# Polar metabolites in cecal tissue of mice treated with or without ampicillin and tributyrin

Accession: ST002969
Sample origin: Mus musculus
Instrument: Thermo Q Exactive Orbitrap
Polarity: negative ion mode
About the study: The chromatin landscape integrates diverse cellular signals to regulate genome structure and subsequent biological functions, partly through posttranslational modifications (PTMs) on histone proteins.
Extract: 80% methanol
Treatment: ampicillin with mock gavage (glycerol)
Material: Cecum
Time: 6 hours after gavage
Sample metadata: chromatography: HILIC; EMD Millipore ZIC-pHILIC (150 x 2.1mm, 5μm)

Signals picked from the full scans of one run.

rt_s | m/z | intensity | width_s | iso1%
1080 | 123.902 | 9.9e4 | 35 | -
1080 | 146.961 | 7.7e4 | 106 | -
1080 | 190.036 | 6.3e4 | 14 | -
1081 | 164.957 | 2.4e5 | 70 | -
1081 | 146.046 | 2.1e5 | 21 | 7
1081 | 247.057 | 1.1e5 | 16 | 11
1081 | 116.929 | 8.3e4 | 62 | -
1081 | 118.966 | 5.3e4 | 133 | -
1081 | 60.977 | 4.5e4 | 10 | -
1081 | 90.971 | 3.4e4 | 70 | -
1083 | 195.051 | 1.5e5 | 66 | -
1083 | 121.030 | 1.1e5 | 36 | -
1083 | 72.998 | 9.1e4 | 19 | -
1083 | 229.046 | 8.7e4 | 17 | -
1083 | 307.060 | 3.3e4 | 17 | -
1085 | 61.008 | 4.0e4 | 12 | -
1085 | 160.976 | 3.8e4 | 131 | -
1087 | 125.900 | 3.8e4 | 8 | -
1087 | 338.067 | 3.6e4 | 13 | -
1089 | 168.981 | 1.8e5 | 17 | -
1090 | 497.115 | 1.5e5 | 25 | 22
1090 | 731.105 | 7.8e4 | 9 | 26
1090 | 791.040 | 3.7e4 | 11 | 38
1090 | 753.086 | 3.6e4 | 10 | -
1091 | 166.975 | 1.5e5 | 11 | -
1091 | 218.013 | 3.2e4 | 13 | -
1091 | 769.060 | 9.2e4 | 11 | 31
1091 | 588.075 | 9.2e4 | 15 | 21
1091 | 709.122 | 8.7e4 | 11 | 28
1091 | 655.111 | 7.5e4 | 9 | 30
1091 | 807.015 | 6.1e4 | 13 | 33
1091 | 693.065 | 5.9e4 | 11 | 38
1091 | 456.136 | 4.1e4 | 13 | 16
1093 | 275.088 | 3.7e4 | 11 | -
1093 | 671.084 | 2.8e5 | 11 | 27
1093 | 747.078 | 1.4e5 | 11 | 27
1095 | 261.073 | 6.3e4 | 9 | -
1095 | 61.008 | 3.8e4 | 7 | -
1095 | 60.978 | 3.6e4 | 6 | -
1095 | 709.039 | 1.5e5 | 11 | 31
1095 | 785.033 | 1.3e5 | 11 | 32
1095 | 610.114 | 5.6e4 | 15 | -
1095 | 844.971 | 3.9e4 | 13 | -
1097 | 822.988 | 7.7e4 | 11 | 29
1097 | 698.049 | 5.7e4 | 9 | 66
1097 | 755.023 | 5.0e4 | 9 | 54
1097 | 667.064 | 4.7e4 | 17 | -
1097 | 679.068 | 4.6e4 | 9 | 58
1097 | 736.044 | 3.3e4 | 11 | 61
1097 | 687.557 | 3.2e4 | 9 | -
1099 | 72.998 | 6.8e4 | 7 | -
1099 | 706.035 | 6.4e4 | 11 | 63
1099 | 707.035 | 5.9e4 | 8 | 37
1099 | 482.961 | 5.7e4 | 17 | 10
1099 | 860.945 | 5.7e4 | 9 | 35
1099 | 717.027 | 5.3e4 | 9 | 60
1099 | 725.515 | 3.4e4 | 9 | 72
1100 | 111.009 | 2.1e5 | 21 | 7
1100 | 306.067 | 7.1e4 | 15 | 30
1100 | 307.151 | 6.5e4 | 10 | -
1101 | 808.974 | 8.4e4 | 11 | 26
1101 | 762.969 | 4.9e4 | 11 | -
1102 | 170.021 | 1.2e5 | 19 | -
1102 | 154.062 | 3.2e4 | 27 | -
1103 | 554.124 | 6.0e4 | 17 | 28
1104 | 107.036 | 4.6e4 | 12 | -
1104 | 293.176 | 4.4e4 | 105 | -
1104 | 324.046 | 3.8e4 | 10 | -
1104 | 61.008 | 3.8e4 | 10 | -
1108 | 98.956 | 9.5e4 | 10 | -
1108 | 145.014 | 4.6e4 | 8 | -
1110 | 302.838 | 4.0e4 | 18 | -
1112 | 180.921 | 8.0e4 | 16 | -
1112 | 61.008 | 3.4e4 | 6 | -
1114 | 129.014 | 5.3e4 | 47 | -
1114 | 490.761 | 4.2e4 | 27 | -
1114 | 572.707 | 3.8e4 | 24 | -
1116 | 112.052 | 1.4e5 | 96 | -
1116 | 296.882 | 3.7e4 | 20 | -
1116 | 602.718 | 5.8e4 | 25 | 8
1116 | 488.745 | 5.4e4 | 27 | -
1118 | 109.041 | 1.7e5 | 18 | -
1118 | 350.833 | 8.5e4 | 26 | -
1118 | 322.838 | 5.4e4 | 26 | -
1118 | 212.921 | 5.3e4 | 26 | -
1118 | 125.979 | 3.7e4 | 10 | -
1118 | 97.984 | 3.6e4 | 29 | -
1118 | 320.822 | 3.4e4 | 26 | -
1118 | 352.848 | 3.3e4 | 20 | -
1118 | 518.756 | 5.8e4 | 27 | 8
1118 | 686.679 | 4.0e4 | 24 | -
1120 | 266.872 | 3.0e5 | 24 | -
1120 | 144.954 | 2.5e5 | 27 | -
1120 | 72.998 | 9.9e4 | 16 | -
1120 | 131.083 | 9.7e4 | 24 | -
1120 | 182.910 | 5.6e4 | 25 | -
1120 | 184.926 | 4.8e4 | 22 | -
1122 | 268.887 | 1.1e5 | 22 | -
1122 | 107.036 | 1.1e5 | 12 | -
1122 | 268.870 | 7.3e4 | 22 | -
1122 | 92.026 | 3.8e4 | 14 | -
1122 | 68.014 | 3.4e4 | 12 | -
1122 | 270.885 | 3.3e4 | 20 | -
1124 | 238.877 | 1.5e5 | 22 | -
1124 | 139.976 | 1.5e5 | 31 | -
1124 | 236.861 | 8.3e4 | 22 | -
1124 | 102.963 | 6.4e4 | 27 | -
1124 | 240.875 | 3.8e4 | 24 | -
1124 | 136.052 | 3.7e4 | 27 | -
1124 | 154.915 | 3.6e4 | 24 | -
1126 | 72.970 | 1.4e5 | 29 | -
1126 | 130.964 | 1.1e5 | 27 | -
1126 | 160.949 | 9.7e4 | 27 | -
1128 | 306.864 | 4.5e4 | 14 | -
1130 | 252.913 | 7.9e4 | 12 | -
1130 | 334.859 | 4.2e4 | 14 | -
1130 | 252.896 | 3.8e4 | 14 | -
1130 | 125.900 | 3.3e4 | 14 | -
1132 | 250.898 | 2.2e5 | 16 | -
1132 | 222.903 | 1.1e5 | 16 | -
1132 | 145.052 | 6.3e4 | 8 | -
1132 | 110.036 | 5.1e4 | 41 | -
1132 | 280.908 | 4.0e4 | 12 | -
1132 | 134.036 | 3.6e4 | 20 | -
1134 | 168.952 | 7.7e4 | 20 | -
1134 | 196.947 | 6.2e4 | 16 | -
1134 | 318.885 | 6.1e4 | 14 | -
1134 | 220.887 | 4.8e4 | 16 | -
1136 | 72.998 | 1.3e5 | 18 | -
1136 | 166.936 | 6.0e4 | 18 | -
1136 | 290.890 | 5.6e4 | 14 | -
1136 | 125.900 | 3.6e4 | 14 | -
1138 | 206.929 | 1.7e5 | 16 | -
1138 | 236.939 | 1.0e5 | 16 | -
1138 | 264.934 | 1.0e5 | 16 | -
1138 | 204.913 | 6.4e4 | 16 | -
1138 | 138.941 | 5.4e4 | 18 | -
1140 | 302.911 | 1.3e5 | 14 | -
1140 | 274.916 | 9.2e4 | 14 | -
1140 | 304.927 | 5.4e4 | 14 | -
1140 | 92.007 | 5.3e4 | 215 | -
1140 | 112.948 | 4.9e4 | 8 | -
1140 | 332.922 | 3.8e4 | 18 | -
1140 | 272.900 | 3.6e4 | 16 | -
1141 | 370.898 | 3.7e4 | 14 | -
1142 | 574.861 | 4.8e4 | 16 | 10
1142 | 506.874 | 4.3e4 | 16 | 8
1142 | 642.849 | 3.6e4 | 16 | -
1143 | 258.992 | 1.4e5 | 19 | -
1143 | 103.040 | 1.3e5 | 97 | -
1143 | 249.964 | 4.4e4 | 17 | -
1143 | 340.888 | 4.2e4 | 12 | -
1143 | 104.954 | 3.4e4 | 35 | -
1145 | 112.946 | 8.1e4 | 10 | -
1145 | 296.919 | 6.6e4 | 21 | -
1145 | 60.977 | 3.7e4 | 57 | -
1147 | 288.953 | 2.6e5 | 19 | -
1147 | 122.968 | 1.9e5 | 23 | -
1147 | 128.981 | 1.6e5 | 33 | -
1147 | 256.927 | 1.4e5 | 21 | -
1147 | 188.939 | 1.3e5 | 17 | -
1147 | 102.957 | 1.1e5 | 29 | -
1147 | 162.960 | 9.2e4 | 21 | -
1147 | 228.932 | 6.2e4 | 19 | -
1147 | 166.957 | 5.4e4 | 23 | -
1147 | 99.009 | 5.2e4 | 74 | -
1147 | 206.950 | 4.9e4 | 15 | -
1147 | 184.968 | 4.6e4 | 19 | -
1147 | 89.941 | 4.6e4 | 82 | -
1147 | 124.983 | 4.4e4 | 12 | -
1149 | 316.948 | 2.9e5 | 21 | -
1149 | 150.962 | 1.8e5 | 23 | -
1149 | 168.973 | 1.3e5 | 21 | -
1149 | 354.925 | 1.1e5 | 25 | -
1149 | 326.930 | 1.0e5 | 19 | -
1149 | 324.914 | 9.2e4 | 27 | -
1149 | 384.935 | 7.4e4 | 19 | -
1149 | 356.940 | 6.1e4 | 19 | -
1149 | 68.996 | 5.2e4 | 21 | -
1149 | 86.995 | 4.1e4 | 29 | -
1149 | 392.901 | 3.7e4 | 29 | -
1149 | 125.900 | 3.6e4 | 14 | -
1150 | 490.900 | 1.2e5 | 31 | 9
1151 | 80.012 | 2.0e5 | 29 | -
1151 | 140.978 | 5.2e4 | 27 | -
1152 | 462.905 | 8.4e4 | 31 | -
1152 | 452.923 | 8.4e4 | 33 | 8
1152 | 460.889 | 7.7e4 | 31 | -
1152 | 492.916 | 3.2e4 | 33 | -
1153 | 85.994 | 7.3e4 | 25 | -
1153 | 520.910 | 5.5e4 | 35 | -
1155 | 213.086 | 9.5e4 | 23 | -
1155 | 153.112 | 6.8e4 | 21 | -
1155 | 146.102 | 5.8e4 | 21 | -
1155 | 528.877 | 7.9e4 | 31 | -
1155 | 634.841 | 5.2e4 | 25 | -
1157 | 498.866 | 5.8e4 | 33 | -
1159 | 72.999 | 1.5e5 | 8 | -
1159 | 137.036 | 4.1e4 | 450 | -
1159 | 762.850 | 4.4e4 | 25 | -
